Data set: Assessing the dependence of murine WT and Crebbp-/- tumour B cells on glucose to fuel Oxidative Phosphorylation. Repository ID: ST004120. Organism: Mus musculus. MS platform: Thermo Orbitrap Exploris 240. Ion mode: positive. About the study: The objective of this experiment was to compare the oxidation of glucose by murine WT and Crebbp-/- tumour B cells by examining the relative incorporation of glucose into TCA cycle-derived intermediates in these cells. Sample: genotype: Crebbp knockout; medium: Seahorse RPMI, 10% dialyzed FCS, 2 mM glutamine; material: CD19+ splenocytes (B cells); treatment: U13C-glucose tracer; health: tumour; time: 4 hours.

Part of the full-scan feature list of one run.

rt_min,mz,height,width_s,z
1.44,813.685,3.1e6,21,1
1.44,812.674,1.5e6,20,-
1.45,243.183,1.6e6,13,-
1.45,422.348,1.1e6,14,1
1.47,522.356,3.3e6,11,1
1.48,524.371,3.4e7,11,1
1.48,426.358,1.4e6,11,1
1.48,163.133,1.2e6,5,-
1.50,510.356,2.6e6,10,1
1.51,496.340,4.2e7,9,1
1.51,400.342,9.6e6,10,1
1.51,171.113,3.7e6,4,-
1.53,202.078,2.4e6,189,-
1.53,161.107,2.0e6,21,-
1.53,482.361,1.6e6,8,1
1.54,372.311,2.3e6,7,1
1.56,343.296,5.6e6,5,1
1.57,239.139,2.2e6,4,1
1.57,287.233,1.3e6,3,-
1.57,185.128,1.2e6,14,-
1.59,114.091,3.8e6,20,-
1.59,194.085,3.5e6,7,-
1.59,168.069,1.7e6,3,-
1.59,304.212,1.3e6,4,-
1.61,185.097,3.5e6,6,1
1.61,578.274,1.2e6,14,1
1.62,171.113,1.3e7,15,1
1.62,186.124,1.8e6,18,1
1.62,190.107,1.2e6,5,1
1.65,104.071,6.3e6,6,1
1.65,194.118,2.7e6,22,-
1.65,220.118,1.3e6,6,1
1.67,212.095,1.6e8,22,1
1.67,213.095,1.3e6,20,-
1.68,194.085,3.5e6,15,1
1.71,369.352,3.4e6,15,1
1.71,214.099,1.3e6,20,-
1.73,112.087,4.4e6,27,1
1.73,95.061,2.9e6,27,-
1.73,212.088,1.3e6,18,-
1.73,315.159,1.3e6,17,-
1.73,212.100,1.1e6,18,-
1.76,214.091,7.3e6,12,-
1.76,423.183,4.3e6,27,-
1.77,234.077,8.6e6,28,-
1.77,104.071,5.7e6,17,-
1.77,656.253,1.4e6,15,1
1.79,445.165,3.2e6,15,1
1.85,100.076,5.3e6,9,-
1.88,326.378,1.6e6,22,1
1.88,98.071,1.3e6,4,-
1.91,496.340,2.9e6,5,1
1.91,185.128,1.3e6,14,-
1.94,100.076,5.4e6,4,-
2.17,123.055,1.2e6,19,-
2.33,100.076,5.6e6,6,-
2.36,85.076,1.5e6,4,-
2.37,175.123,1.6e6,8,-
2.39,161.107,3.4e6,8,-
2.42,100.076,5.8e6,5,-
2.44,147.092,2.2e6,7,-
2.54,85.076,1.7e6,5,-
2.56,703.575,3.3e6,15,1
2.59,150.128,1.8e6,17,-
2.60,161.107,1.4e7,11,1
2.60,147.092,8.0e6,10,1
2.60,100.076,6.8e6,16,-
2.60,175.123,5.2e6,12,1
2.60,122.097,4.3e6,16,1
2.60,108.081,2.3e6,11,1
2.60,136.112,2.1e6,16,1
2.60,164.143,2.0e6,19,1
2.60,400.244,1.8e6,43,1
2.62,496.340,4.2e7,4,1
2.62,524.371,3.3e7,4,1
2.62,400.342,5.8e6,4,1
2.62,522.356,3.3e6,4,1
2.62,302.305,2.6e6,4,-
2.62,510.356,2.5e6,4,1
2.62,482.324,1.9e6,4,1
2.62,151.097,1.6e6,4,-
2.62,372.311,1.4e6,4,-
2.62,303.309,1.1e6,4,-
2.63,326.378,2.6e7,4,1
2.63,123.055,1.8e7,3,1
2.63,118.086,9.4e6,4,1
2.63,239.139,6.1e6,4,1
2.63,298.097,6.1e6,3,1
2.63,228.123,3.3e6,4,1
2.63,96.045,2.8e6,4,-
2.63,303.114,2.7e6,3,-
2.63,343.296,2.4e6,4,1
2.63,260.186,2.1e6,3,-
2.63,187.108,2.0e6,4,-
2.63,262.144,1.9e6,4,-
2.63,482.361,1.6e6,4,1
2.63,287.233,1.4e6,3,-
2.63,380.174,1.3e6,3,-
2.65,171.113,5.0e6,5,-
2.65,304.212,2.3e6,4,-
